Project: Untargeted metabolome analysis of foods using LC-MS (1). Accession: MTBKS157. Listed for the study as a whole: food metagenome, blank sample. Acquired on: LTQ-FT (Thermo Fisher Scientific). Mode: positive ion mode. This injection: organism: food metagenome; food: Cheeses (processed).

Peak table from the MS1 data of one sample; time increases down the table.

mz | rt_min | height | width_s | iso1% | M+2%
984.275 | 46.64 | 2.4e5 | 12 | - | -
933.081 | 46.66 | 1.3e6 | 15 | - | -
871.007 | 46.66 | 7.7e5 | 14 | - | -
1187.646 | 46.66 | 7.1e5 | 12 | - | -
1305.811 | 46.66 | 7.1e5 | 14 | - | -
584.326 | 46.66 | 6.5e5 | 7 | - | -
795.630 | 46.66 | 5.7e5 | 14 | - | -
962.075 | 46.66 | 4.9e5 | 12 | - | -
1088.173 | 46.66 | 4.8e5 | 19 | - | -
1305.993 | 46.66 | 4.2e5 | 14 | - | -
1121.582 | 46.66 | 3.6e5 | 12 | 190 | -
795.829 | 46.66 | 3.2e5 | 12 | - | -
1193.014 | 46.66 | 2.7e5 | 7 | - | -
1451.346 | 46.66 | 2.6e5 | 7 | - | -
1088.421 | 46.69 | 1.3e6 | 12 | - | -
1088.341 | 46.69 | 1.1e6 | 12 | 104 | -
1004.624 | 46.69 | 9.7e5 | 15 | - | -
932.936 | 46.69 | 8.7e5 | 10 | - | -
816.633 | 46.69 | 7.9e5 | 15 | - | -
1088.753 | 46.69 | 7.3e5 | 17 | - | -
795.229 | 46.69 | 7.2e5 | 14 | - | -
961.931 | 46.69 | 6.8e5 | 10 | - | -
1187.450 | 46.69 | 6.3e5 | 12 | - | -
870.807 | 46.69 | 5.9e5 | 15 | 95 | -
835.460 | 46.69 | 5.1e5 | 12 | - | -
1187.737 | 46.69 | 4.7e5 | 15 | - | -
932.866 | 46.69 | 4.4e5 | 10 | 77 | -
1305.716 | 46.69 | 3.9e5 | 9 | 137 | -
961.645 | 46.69 | 3.9e5 | 10 | - | -
768.711 | 46.69 | 3.7e5 | 12 | - | -
1450.903 | 46.69 | 3.7e5 | 10 | - | -
994.036 | 46.69 | 3.0e5 | 14 | - | -
950.730 | 46.69 | 2.9e5 | 8 | - | -
1305.609 | 46.69 | 2.5e5 | 12 | 142 | -
1004.470 | 46.69 | 2.4e5 | 10 | - | -
1346.500 | 46.69 | 2.3e5 | 14 | - | -
933.152 | 46.72 | 1.2e6 | 15 | - | -
1144.776 | 46.72 | 1.1e6 | 15 | - | -
870.942 | 46.72 | 9.5e5 | 10 | - | -
933.294 | 46.72 | 8.7e5 | 10 | - | -
